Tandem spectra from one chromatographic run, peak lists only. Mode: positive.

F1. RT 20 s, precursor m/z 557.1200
Dominant [>30%]: m/z 182.0811; 165.0545; 136.0758
Intermediate [10-30%]: m/z 365.1052
Minor [<10%]: m/z 123.0440; 147.0440; 86.0963; 132.1019; 119.0490; 245.0500

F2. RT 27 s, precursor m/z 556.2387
Dominant [>30%]: m/z 166.0861; 120.0807
Intermediate [10-30%]: m/z 167.0896
Minor [<10%]: m/z 121.0842; 211.0963; 149.0595

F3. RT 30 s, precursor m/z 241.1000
Dominant [>30%]: m/z 84.0808; 223.0626; 95.0491; 99.0439; 123.0551; 87.0448; 194.9437; 85.0286; 70.0652; 159.0651

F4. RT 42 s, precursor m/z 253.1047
Dominant [>30%]: m/z 213.9225; 253.1039; 236.1277
Intermediate [10-30%]: m/z 231.9327; 170.0573; 105.0710; 195.0652; 201.9229; 183.9149; 236.9383

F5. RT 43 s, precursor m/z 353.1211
Dominant [>30%]: m/z 353.1206
Minor [<10%]: m/z 85.0289; 191.0701; 137.0607; 99.0451; 335.1269; 298.8580; 233.0471; 84.0811; 130.0661

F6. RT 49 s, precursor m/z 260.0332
Dominant [>30%]: m/z 171.0852; 180.0905; 143.1066
Intermediate [10-30%]: m/z 125.0961; 162.0796; 86.0963; 132.1018; 137.0598
Minor [<10%]: m/z 107.0854; 243.0309

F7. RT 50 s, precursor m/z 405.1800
Dominant [>30%]: m/z 245.0691; 217.0744
Intermediate [10-30%]: m/z 199.0641; 227.0588; 263.0794; 246.0723
Minor [<10%]: m/z 359.1739; 341.1629; 235.0845; 218.0780

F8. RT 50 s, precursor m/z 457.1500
Dominant [>30%]: m/z 297.0384
Intermediate [10-30%]: m/z 315.0446; 279.0295; 199.0641; 217.0778
Minor [<10%]: m/z 298.0462; 172.9539; 143.1082; 125.0972

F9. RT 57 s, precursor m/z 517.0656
Dominant [>30%]: m/z 343.9972; 345.0009
Intermediate [10-30%]: m/z 362.0085
Minor [<10%]: m/z 265.9904; 314.9977; 264.9832; 476.0492; 334.0175; 139.0403; 343.9598

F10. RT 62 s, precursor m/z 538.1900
Dominant [>30%]: m/z 303.0851
Intermediate [10-30%]: m/z 151.0408; 304.0942
Minor [<10%]: m/z 139.0407; 123.0454; 167.0712

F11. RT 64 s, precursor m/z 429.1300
Dominant [>30%]: m/z 192.0421; 225.0758; 139.0401
Intermediate [10-30%]: m/z 399.1311; 201.0382; 113.0218; 116.0731; 299.8876; 319.0134; 88.0397

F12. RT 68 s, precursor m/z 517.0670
Dominant [>30%]: m/z 343.9971
Intermediate [10-30%]: m/z 345.0014; 362.0078; 265.9858
Minor [<10%]: m/z 264.9781; 476.0406; 314.9940; 277.9865; 316.0005; 324.9988

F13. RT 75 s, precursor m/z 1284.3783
Dominant [>30%]: m/z 291.0853; 139.0390
Intermediate [10-30%]: m/z 123.0440; 292.0881; 165.0544
Minor [<10%]: m/z 423.1355; 291.0559

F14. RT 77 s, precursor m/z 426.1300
Dominant [>30%]: m/z 139.0390; 123.0440; 140.0423; 141.0438; 293.0908
Intermediate [10-30%]: m/z 124.0474; 165.0546; 225.1096; 292.0886; 147.0439

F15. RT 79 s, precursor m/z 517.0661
Dominant [>30%]: m/z 343.9971
Intermediate [10-30%]: m/z 345.0015; 362.0079; 265.9906
Minor [<10%]: m/z 264.9783; 277.9856; 314.9933; 316.0012; 338.0067; 476.0389

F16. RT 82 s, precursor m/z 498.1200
Dominant [>30%]: m/z 379.0829; 255.0310; 293.0873; 378.0772; 337.0729; 299.1503; 272.0483; 297.1287
Intermediate [10-30%]: m/z 275.0768; 273.0466

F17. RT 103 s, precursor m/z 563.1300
Dominant [>30%]: m/z 517.1228; 219.0174; 167.0700; 158.9962; 237.0275; 403.0913
Intermediate [10-30%]: m/z 313.0581; 177.0072; 185.0120; 98.9752

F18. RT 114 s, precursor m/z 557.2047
Dominant [>30%]: m/z 279.1193; 281.1346; 301.0718
Intermediate [10-30%]: m/z 281.1039; 280.1223
Minor [<10%]: m/z 207.0684; 181.0884; 302.0747; 157.0493; 270.0183

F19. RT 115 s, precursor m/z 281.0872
Dominant [>30%]: m/z 206.0389; 281.0868; 124.0869; 205.0467; 204.0436; 108.0442; 158.0065; 125.0905
Intermediate [10-30%]: m/z 156.0112; 157.0148

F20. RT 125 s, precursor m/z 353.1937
Dominant [>30%]: m/z 353.1931
Minor [<10%]: m/z 337.1684; 335.1884; 109.0657; 335.1492; 181.0516; 123.0446; 99.0446; 123.0818; 95.0496

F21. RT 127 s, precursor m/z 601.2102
Dominant [>30%]: m/z 601.2097; 181.0495; 151.0389
Intermediate [10-30%]: m/z 357.1222; 205.0472; 213.0735
Minor [<10%]: m/z 358.1263; 167.0722; 199.0627; 325.0966

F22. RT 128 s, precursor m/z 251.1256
Dominant [>30%]: m/z 251.1249
Intermediate [10-30%]: m/z 233.1206
Minor [<10%]: m/z 207.0297; 95.0490; 99.0439; 173.0984; 109.0647; 85.0648; 191.1065; 175.1141

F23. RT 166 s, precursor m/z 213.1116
Dominant [>30%]: m/z 149.0959; 213.1146; 121.1010; 131.0855
Intermediate [10-30%]: m/z 107.0854; 93.0697; 81.0698; 167.1063; 125.0596; 99.0438

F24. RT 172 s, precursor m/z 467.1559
Dominant [>30%]: m/z 121.0284
Intermediate [10-30%]: m/z 139.0389; 185.0808; 265.0698
Minor [<10%]: m/z 122.0317; 153.0544; 97.0283; 81.0335; 85.0284; 109.0282

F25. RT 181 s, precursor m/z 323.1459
Dominant [>30%]: m/z 99.0440; 135.0804; 109.0646; 123.0805; 125.0960; 306.2057; 133.1012; 107.0855; 153.0911; 111.0816

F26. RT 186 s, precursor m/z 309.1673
Dominant [>30%]: m/z 309.1662
Minor [<10%]: m/z 156.0112; 156.0765; 85.0284; 99.0439; 292.2260; 107.0854; 125.0960; 123.0803; 121.1011

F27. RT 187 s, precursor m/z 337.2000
Dominant [>30%]: m/z 337.1973
Minor [<10%]: m/z 99.0439; 109.0647; 123.0804; 125.0961; 93.0697; 95.0490; 111.0806; 95.0853; 319.1931

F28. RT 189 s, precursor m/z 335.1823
Dominant [>30%]: m/z 125.0961; 99.0440; 107.0854; 95.0864; 123.0804; 109.0660; 127.0752; 319.1939; 135.0806; 85.0647

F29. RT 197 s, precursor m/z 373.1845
Dominant [>30%]: m/z 99.0439; 125.0961; 59.0495; 107.0854; 109.0659; 137.0597; 81.0700; 153.0911; 123.0805; 101.0597

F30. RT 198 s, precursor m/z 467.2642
Dominant [>30%]: m/z 467.2611
Intermediate [10-30%]: m/z 89.0596; 351.1775; 125.0962; 99.0440; 133.0860; 251.1291; 123.0805; 265.1453; 151.0751

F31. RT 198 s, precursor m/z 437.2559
Dominant [>30%]: m/z 437.2526
Minor [<10%]: m/z 125.0961; 419.2416; 95.0853; 99.0439; 95.0491; 107.0855; 109.0649; 153.0908; 135.0810

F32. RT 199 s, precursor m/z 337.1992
Dominant [>30%]: m/z 337.2032
Intermediate [10-30%]: m/z 125.0963; 107.0854
Minor [<10%]: m/z 143.1067; 109.0648; 153.0910; 95.0492; 123.0803; 99.0440; 93.0698

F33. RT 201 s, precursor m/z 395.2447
Dominant [>30%]: m/z 395.2469; 125.0960; 99.0439; 107.0854; 209.1166; 127.1117; 123.0805; 109.0648; 95.0854; 127.0754

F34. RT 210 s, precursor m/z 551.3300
Dominant [>30%]: m/z 551.3242
Intermediate [10-30%]: m/z 181.0495; 184.0732; 125.0962; 137.0600; 167.0700; 309.1716; 99.0440; 165.0900; 109.0658

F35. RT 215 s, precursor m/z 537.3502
Dominant [>30%]: m/z 537.3489
Intermediate [10-30%]: m/z 125.0977; 107.0856; 123.0804; 143.1087; 109.1011
Minor [<10%]: m/z 227.1314; 95.0491; 93.0708; 59.0496

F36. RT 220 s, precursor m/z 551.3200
Dominant [>30%]: m/z 551.3220; 89.0598
Intermediate [10-30%]: m/z 125.0960; 107.0856; 137.0598; 184.0761; 133.0859; 123.0820; 95.0500; 165.0902

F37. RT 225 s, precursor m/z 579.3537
Dominant [>30%]: m/z 579.3519
Intermediate [10-30%]: m/z 463.2689; 385.1264
Minor [<10%]: m/z 125.0958; 167.0701; 267.1546; 107.0855; 109.0648; 465.2845; 99.0439

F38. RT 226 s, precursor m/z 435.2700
Dominant [>30%]: m/z 125.0960; 417.2626; 291.1932; 99.0438; 109.0649; 107.0854; 227.1276; 93.0699; 95.0854; 293.1354

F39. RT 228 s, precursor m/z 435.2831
Dominant [>30%]: m/z 435.2831
Minor [<10%]: m/z 417.2641; 125.0979; 293.1419; 109.0650; 99.0452; 291.1997; 123.0806; 107.0869; 95.0865

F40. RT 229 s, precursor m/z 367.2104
Dominant [>30%]: m/z 367.2087; 99.0439; 107.0854; 335.0904
Intermediate [10-30%]: m/z 95.0854; 93.0698; 123.0803; 125.0962; 251.1252; 109.0648

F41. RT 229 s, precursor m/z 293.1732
Dominant [>30%]: m/z 293.1769; 107.0854; 95.0854; 81.0699; 93.0697; 123.0804; 127.1117; 125.0962; 119.0856; 133.1012

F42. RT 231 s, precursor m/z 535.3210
Dominant [>30%]: m/z 125.0978; 419.2444; 309.1725; 99.0452; 107.0868; 93.0708; 59.0496; 137.0617; 123.0806; 95.0490

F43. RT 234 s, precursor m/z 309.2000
Dominant [>30%]: m/z 123.0804; 99.0440; 291.1990; 107.0854; 95.0855; 125.0961; 81.0699; 133.1013; 109.1012; 93.0697

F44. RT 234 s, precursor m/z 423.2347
Dominant [>30%]: m/z 423.2351
Intermediate [10-30%]: m/z 99.0440; 125.0962; 109.0648; 95.0854; 107.0854; 123.0804; 95.0491; 111.0805; 93.0698

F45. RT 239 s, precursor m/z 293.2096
Dominant [>30%]: m/z 209.1171; 151.1117; 95.0490; 127.1117
Intermediate [10-30%]: m/z 95.0854; 125.0597; 163.1116; 93.0698; 107.0854; 99.0804

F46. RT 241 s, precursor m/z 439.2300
Dominant [>30%]: m/z 95.0854; 149.0960; 125.0959; 99.0439; 109.0648; 209.1157; 107.0865; 121.1013; 123.0803; 81.0706

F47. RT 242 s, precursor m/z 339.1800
Dominant [>30%]: m/z 339.1828; 153.0928; 123.0804; 107.0853; 99.0439; 125.0962; 95.0855; 81.0698; 109.0646; 109.1011

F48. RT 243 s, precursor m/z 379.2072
Dominant [>30%]: m/z 379.2077; 125.0960
Intermediate [10-30%]: m/z 209.1171; 107.0854; 93.0697; 121.1012; 95.0854; 99.0440; 127.1118; 133.1012

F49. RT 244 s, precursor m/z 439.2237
Dominant [>30%]: m/z 95.0854; 125.0962; 107.0854; 99.0438; 149.0959; 123.0803; 111.0805; 93.0699; 95.0490; 213.1119

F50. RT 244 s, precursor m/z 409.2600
Dominant [>30%]: m/z 409.2638; 99.0439; 125.0962; 257.0441; 107.0855; 123.0804; 127.1117; 109.0647
Intermediate [10-30%]: m/z 95.0854; 93.0697

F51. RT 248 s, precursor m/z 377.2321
Dominant [>30%]: m/z 377.2362; 125.0961; 95.0854; 93.0699; 155.1066; 99.0440; 123.0805; 107.0855; 127.1117; 133.1012

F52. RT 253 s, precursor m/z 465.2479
Dominant [>30%]: m/z 465.2547
Intermediate [10-30%]: m/z 99.0440; 125.0963; 95.0856; 123.0418; 107.0856; 135.0806; 109.0647
Minor [<10%]: m/z 249.1131; 121.1011

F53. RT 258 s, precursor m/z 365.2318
Dominant [>30%]: m/z 365.2364
Intermediate [10-30%]: m/z 99.0451; 123.0434; 95.0865; 125.0960; 107.0855; 123.0804; 81.0700; 93.0709; 121.1012

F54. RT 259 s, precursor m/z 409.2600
Dominant [>30%]: m/z 409.2606
Intermediate [10-30%]: m/z 257.0440; 99.0440; 125.0961; 81.0700; 107.0857; 123.0804; 93.0698; 95.0854; 109.0647

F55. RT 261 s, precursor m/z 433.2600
Dominant [>30%]: m/z 433.2607
Intermediate [10-30%]: m/z 125.0962; 107.0855; 95.0855; 227.1279; 109.1013; 99.0441; 123.0805; 93.0697; 109.0646

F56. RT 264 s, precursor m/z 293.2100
Dominant [>30%]: m/z 95.0491; 107.0855; 151.1117; 125.0961; 121.1012; 95.0854; 123.0805; 81.0699; 93.0698; 149.0960

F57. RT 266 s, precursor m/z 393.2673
Dominant [>30%]: m/z 125.0962; 107.0855; 99.0440; 149.0236; 127.1118; 123.0805; 149.0960; 95.0855; 121.1026; 93.0698

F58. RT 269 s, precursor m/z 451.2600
Dominant [>30%]: m/z 125.0975; 107.0854; 99.0441; 123.0805; 81.0700; 95.0855; 133.1016; 109.1012; 93.0698; 335.1878

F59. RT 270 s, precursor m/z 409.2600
Dominant [>30%]: m/z 409.2601
Intermediate [10-30%]: m/z 99.0440; 257.0440; 125.0961; 95.0854; 107.0855; 109.0650; 123.0807; 71.0494; 93.0697

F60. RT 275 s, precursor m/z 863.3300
Dominant [>30%]: m/z 177.0546; 145.0284
Intermediate [10-30%]: m/z 137.0598
Minor [<10%]: m/z 178.0579; 151.0753; 203.1065; 189.0912; 175.0753; 117.0335; 146.0319

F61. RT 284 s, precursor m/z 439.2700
Dominant [>30%]: m/z 125.0961; 107.0855; 93.0698; 81.0700; 439.2747; 95.0864; 99.0439; 123.0806; 109.1012; 97.1012

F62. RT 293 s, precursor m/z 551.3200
Dominant [>30%]: m/z 125.0963; 107.0854; 95.0854; 109.1011; 99.0440; 97.1012; 123.0804; 93.0698; 109.0647; 227.1271

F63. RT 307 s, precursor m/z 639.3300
Dominant [>30%]: m/z 184.0733; 125.0960; 107.0854; 95.0854; 109.1012; 93.0698; 227.1310; 81.0699; 133.1013; 123.0803

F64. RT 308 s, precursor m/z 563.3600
Dominant [>30%]: m/z 563.3580; 125.0960; 95.0854
Intermediate [10-30%]: m/z 81.0699; 107.0854; 109.1011; 93.0699; 227.1271; 97.1011; 133.1012

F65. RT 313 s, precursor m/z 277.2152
Dominant [>30%]: m/z 93.0698; 81.0699; 107.0854; 67.0545; 151.1116; 69.0701; 95.0854; 79.0543; 95.0490; 81.0335

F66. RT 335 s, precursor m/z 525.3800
Dominant [>30%]: m/z 95.0854; 81.0699; 109.1011; 107.0854; 99.0439; 133.1012; 121.1012; 93.0698; 299.2574; 209.1170

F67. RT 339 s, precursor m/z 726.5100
Dominant [>30%]: m/z 81.0699; 95.0854; 125.0964; 227.1312; 149.0961; 109.1012; 107.0855; 93.0699; 109.0649; 121.1010

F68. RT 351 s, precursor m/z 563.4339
Dominant [>30%]: m/z 263.1611
Intermediate [10-30%]: m/z 264.1642; 329.2408
Minor [<10%]: m/z 90.9765; 323.2544; 307.1919; 81.0706; 307.1554; 235.1333; 207.1387

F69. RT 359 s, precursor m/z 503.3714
Dominant [>30%]: m/z 503.3715; 219.1024; 233.1147
Intermediate [10-30%]: m/z 375.2066; 431.2793; 319.1500
Minor [<10%]: m/z 158.9655; 487.3378; 220.1050; 57.0704

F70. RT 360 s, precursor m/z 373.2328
Dominant [>30%]: m/z 90.9765; 327.2260
Intermediate [10-30%]: m/z 328.2300
Minor [<10%]: m/z 158.9655; 277.0147; 313.7681; 189.1022; 96.9314

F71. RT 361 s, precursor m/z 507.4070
Dominant [>30%]: m/z 223.1302; 327.2258
Intermediate [10-30%]: m/z 90.9765; 507.4106; 373.2335; 224.1363
Minor [<10%]: m/z 452.8275; 214.0644; 98.9251; 247.9201

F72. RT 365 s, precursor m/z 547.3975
Dominant [>30%]: m/z 547.3959
Intermediate [10-30%]: m/z 343.2224; 90.9770
Minor [<10%]: m/z 408.7099; 345.2065; 112.8918; 111.0809; 89.0604

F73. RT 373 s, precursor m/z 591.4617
Dominant [>30%]: m/z 307.1868
Intermediate [10-30%]: m/z 591.4634; 308.1959
Minor [<10%]: m/z 184.8904; 73.0290; 146.0949

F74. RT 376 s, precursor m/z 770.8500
Dominant [>30%]: m/z 226.9517; 90.9764; 158.9659
Intermediate [10-30%]: m/z 184.0751
Minor [<10%]: m/z 397.1877; 549.2760; 118.1270; 111.0815; 160.2041; 50.0185

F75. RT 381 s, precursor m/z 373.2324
Dominant [>30%]: m/z 90.9766; 327.2265
Intermediate [10-30%]: m/z 373.2363; 328.2293
Minor [<10%]: m/z 327.1916

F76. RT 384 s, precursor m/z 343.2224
Dominant [>30%]: m/z 343.2219
Intermediate [10-30%]: m/z 107.9677
Minor [<10%]: m/z 90.9772; 299.1983; 89.0601

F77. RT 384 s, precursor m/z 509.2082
Dominant [>30%]: m/z 327.2258; 90.9765; 373.2318
Intermediate [10-30%]: m/z 328.2343; 374.2393
Minor [<10%]: m/z 158.9655; 89.0606; 424.3866; 215.2063; 226.9549

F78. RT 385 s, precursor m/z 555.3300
Dominant [>30%]: m/z 497.2796; 498.2806
Intermediate [10-30%]: m/z 90.9771; 441.2244; 158.9658
Minor [<10%]: m/z 226.9541; 80.9484; 217.0839; 216.9243; 72.9762

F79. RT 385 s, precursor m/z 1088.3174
Dominant [>30%]: m/z 91.0572; 237.0784; 299.0604; 355.0705; 359.0340
Intermediate [10-30%]: m/z 73.0476; 285.0123; 167.0576; 238.0824; 357.0745

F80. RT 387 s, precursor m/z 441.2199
Dominant [>30%]: m/z 90.9765; 327.2259; 373.2325
Intermediate [10-30%]: m/z 158.9657; 328.2345; 374.2400
Minor [<10%]: m/z 59.0610; 271.1563; 121.0658; 273.0603

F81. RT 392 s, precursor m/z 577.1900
Dominant [>30%]: m/z 373.2320; 327.2257; 90.9766
Intermediate [10-30%]: m/z 374.2396
Minor [<10%]: m/z 328.2338; 251.9388; 59.0611; 95.8872; 230.2008; 320.3485

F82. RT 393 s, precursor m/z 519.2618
Dominant [>30%]: m/z 519.2620
Intermediate [10-30%]: m/z 315.1960; 90.9774
Minor [<10%]: m/z 327.2322; 89.9488; 119.9715

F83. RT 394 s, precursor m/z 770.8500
Dominant [>30%]: m/z 226.9513; 90.9766; 158.9642
Minor [<10%]: m/z 362.9310; 294.9420; 532.3436; 461.9096; 767.7416; 249.7445; 138.9699

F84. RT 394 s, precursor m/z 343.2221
Dominant [>30%]: m/z 343.2219
Intermediate [10-30%]: m/z 90.9773; 107.9680; 299.1992
Minor [<10%]: m/z 163.0772; 178.8601; 84.0725; 93.0320

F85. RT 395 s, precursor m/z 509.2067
Dominant [>30%]: m/z 327.2256; 373.2324; 90.9765
Intermediate [10-30%]: m/z 374.2428; 328.2342
Minor [<10%]: m/z 120.0632; 142.0608; 57.0705; 157.9376

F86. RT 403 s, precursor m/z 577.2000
Dominant [>30%]: m/z 373.2319; 327.2259; 90.9765
Intermediate [10-30%]: m/z 328.2359; 374.2404
Minor [<10%]: m/z 73.0290; 407.7885; 503.2655; 158.9656; 510.4052

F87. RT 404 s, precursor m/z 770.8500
Dominant [>30%]: m/z 226.9511; 158.9639; 90.9766
Intermediate [10-30%]: m/z 294.9430
Minor [<10%]: m/z 362.9309; 510.8528; 185.1756

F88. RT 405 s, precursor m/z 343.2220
Dominant [>30%]: m/z 343.2219
Intermediate [10-30%]: m/z 90.9774; 299.2000; 107.9676
Minor [<10%]: m/z 89.0599; 133.0868; 165.8298; 144.9750

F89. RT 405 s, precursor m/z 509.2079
Dominant [>30%]: m/z 327.2263; 90.9766; 373.2328
Intermediate [10-30%]: m/z 328.2344; 374.2404
Minor [<10%]: m/z 89.0602; 226.9558; 293.9313; 490.0553; 257.0583

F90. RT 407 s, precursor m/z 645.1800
Dominant [>30%]: m/z 373.2329; 90.9774; 327.2256
Intermediate [10-30%]: m/z 374.2429; 328.2344
Minor [<10%]: m/z 164.9221; 191.1329; 370.3591; 85.1026; 85.9701

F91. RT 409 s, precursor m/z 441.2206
Dominant [>30%]: m/z 90.9765; 327.2259; 373.2322
Intermediate [10-30%]: m/z 59.0611; 328.2367; 374.2411; 158.9648
Minor [<10%]: m/z 271.1558; 71.0861; 283.1441

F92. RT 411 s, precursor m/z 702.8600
Dominant [>30%]: m/z 226.9512; 158.9639; 90.9765
Intermediate [10-30%]: m/z 294.9427
Minor [<10%]: m/z 362.9325; 226.9307

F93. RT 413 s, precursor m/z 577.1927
Dominant [>30%]: m/z 373.2326; 327.2258; 90.9765
Intermediate [10-30%]: m/z 374.2378; 328.2322
Minor [<10%]: m/z 441.2275; 164.9225; 482.1793; 362.7570; 289.3440

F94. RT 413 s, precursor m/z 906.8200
Dominant [>30%]: m/z 226.9513; 158.9661; 90.9774
Minor [<10%]: m/z 294.9403; 362.9310; 711.0779; 303.8278; 148.0118

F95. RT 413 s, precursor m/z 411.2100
Dominant [>30%]: m/z 343.2219; 90.9773; 345.2060; 344.2312
Intermediate [10-30%]: m/z 107.9674; 325.2143
Minor [<10%]: m/z 299.1973; 215.7597; 321.9372; 112.1440

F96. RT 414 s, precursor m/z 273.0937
Dominant [>30%]: m/z 273.0938
Minor [<10%]: m/z 150.1026; 90.9772; 233.0777; 201.1658; 151.1066; 118.9725; 232.0712; 95.0355; 147.9300

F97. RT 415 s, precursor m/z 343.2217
Dominant [>30%]: m/z 343.2217
Intermediate [10-30%]: m/z 90.9764; 299.1996; 107.9676
Minor [<10%]: m/z 163.0771; 89.0604; 91.9226

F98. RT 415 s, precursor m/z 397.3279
Dominant [>30%]: m/z 379.3138; 397.3316
Intermediate [10-30%]: m/z 380.3229; 90.9773; 329.2099
Minor [<10%]: m/z 69.0452; 118.1578; 119.0186; 158.9664

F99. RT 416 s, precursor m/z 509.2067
Dominant [>30%]: m/z 327.2261; 90.9765; 373.2318
Intermediate [10-30%]: m/z 328.2360; 374.2421
Minor [<10%]: m/z 282.2818; 86.8994; 303.7397; 497.5636; 89.0603

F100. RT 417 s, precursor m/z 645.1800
Dominant [>30%]: m/z 373.2331; 90.9765; 327.2271
Intermediate [10-30%]: m/z 374.2427; 158.9651
Minor [<10%]: m/z 232.9128; 330.4115; 356.3349

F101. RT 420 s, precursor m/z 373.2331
Dominant [>30%]: m/z 90.9765; 327.2260
Intermediate [10-30%]: m/z 373.2365; 328.2304
Minor [<10%]: m/z 327.1919; 158.9655

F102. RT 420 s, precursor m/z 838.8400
Dominant [>30%]: m/z 226.9514; 158.9638; 90.9765
Intermediate [10-30%]: m/z 294.9417
Minor [<10%]: m/z 362.9327; 73.0290; 377.8109

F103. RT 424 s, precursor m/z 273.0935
Dominant [>30%]: m/z 273.0936
Minor [<10%]: m/z 150.1044; 233.0782; 97.0654; 231.1000; 90.9769; 62.9822; 118.9724; 101.8632

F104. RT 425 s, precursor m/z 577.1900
Dominant [>30%]: m/z 373.2322; 327.2267; 90.9765
Intermediate [10-30%]: m/z 328.2350; 374.2425
Minor [<10%]: m/z 435.9040; 481.2276; 158.9650; 236.0170; 176.8717

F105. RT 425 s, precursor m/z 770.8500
Dominant [>30%]: m/z 226.9510; 158.9638; 90.9765
Intermediate [10-30%]: m/z 362.9316; 294.9424
Minor [<10%]: m/z 226.9310

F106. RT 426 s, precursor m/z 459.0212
Dominant [>30%]: m/z 255.0575
Intermediate [10-30%]: m/z 90.9771; 323.0505
Minor [<10%]: m/z 256.0639; 120.9884; 60.0345; 416.8474; 273.7500; 156.0728; 323.0138

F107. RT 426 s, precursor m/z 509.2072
Dominant [>30%]: m/z 327.2260; 373.2326; 90.9765
Intermediate [10-30%]: m/z 374.2422; 328.2346
Minor [<10%]: m/z 158.9657; 78.9363; 435.2415; 136.0389; 86.9446

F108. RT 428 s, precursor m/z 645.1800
Dominant [>30%]: m/z 373.2322; 327.2261; 90.9766
Intermediate [10-30%]: m/z 328.2332; 374.2393
Minor [<10%]: m/z 158.9656; 59.0498; 414.5046; 540.1389

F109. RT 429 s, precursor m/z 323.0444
Dominant [>30%]: m/z 255.0574; 90.9765
Intermediate [10-30%]: m/z 256.0640
Minor [<10%]: m/z 120.9883; 282.3182; 189.0526; 69.0706; 111.1171; 97.1018; 183.0111

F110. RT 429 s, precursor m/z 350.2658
Dominant [>30%]: m/z 350.2662; 304.2599
Intermediate [10-30%]: m/z 305.2680
Minor [<10%]: m/z 311.1264; 90.9772; 295.8179; 147.0040; 272.7189; 179.2094

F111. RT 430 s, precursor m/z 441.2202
Dominant [>30%]: m/z 90.9765; 327.2265; 373.2320
Intermediate [10-30%]: m/z 374.2359; 328.2347; 59.0613; 158.9649
Minor [<10%]: m/z 128.9077; 73.0292; 170.9643

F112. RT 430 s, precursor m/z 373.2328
Dominant [>30%]: m/z 90.9766; 327.2262
Intermediate [10-30%]: m/z 328.2301; 373.2360

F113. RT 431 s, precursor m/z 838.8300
Dominant [>30%]: m/z 226.9513; 158.9640; 90.9765
Intermediate [10-30%]: m/z 294.9435; 362.9328; 430.9217
Minor [<10%]: m/z 226.9308; 73.0291; 439.9711; 227.9561

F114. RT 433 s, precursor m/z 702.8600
Dominant [>30%]: m/z 226.9512; 90.9765; 158.9639
Intermediate [10-30%]: m/z 294.9375
Minor [<10%]: m/z 362.9318; 226.9310

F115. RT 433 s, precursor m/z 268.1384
Dominant [>30%]: m/z 90.9765; 158.9639; 73.0285
Minor [<10%]: m/z 195.1226; 89.0598; 98.9840; 133.0858; 132.9888

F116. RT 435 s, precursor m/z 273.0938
Dominant [>30%]: m/z 273.0937
Minor [<10%]: m/z 150.1024; 233.0786; 90.9775; 121.9364

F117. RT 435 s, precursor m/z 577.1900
Dominant [>30%]: m/z 373.2325; 90.9765; 327.2319
Intermediate [10-30%]: m/z 374.2434; 328.2355; 158.9657
Minor [<10%]: m/z 283.3370; 325.2390; 167.1502; 186.9644

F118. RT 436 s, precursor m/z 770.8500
Dominant [>30%]: m/z 226.9513; 158.9639; 90.9765
Intermediate [10-30%]: m/z 294.9427
Minor [<10%]: m/z 362.9345; 430.9176

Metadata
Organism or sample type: Homo sapiens
Acquired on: Q Exactive
Preparation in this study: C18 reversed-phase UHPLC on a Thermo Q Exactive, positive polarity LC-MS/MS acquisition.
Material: feces
Method: C18 RP-UHPLC, positive mode, Q Exactive
Title: ONR HumanStudy
Tags: Sleep
Accession: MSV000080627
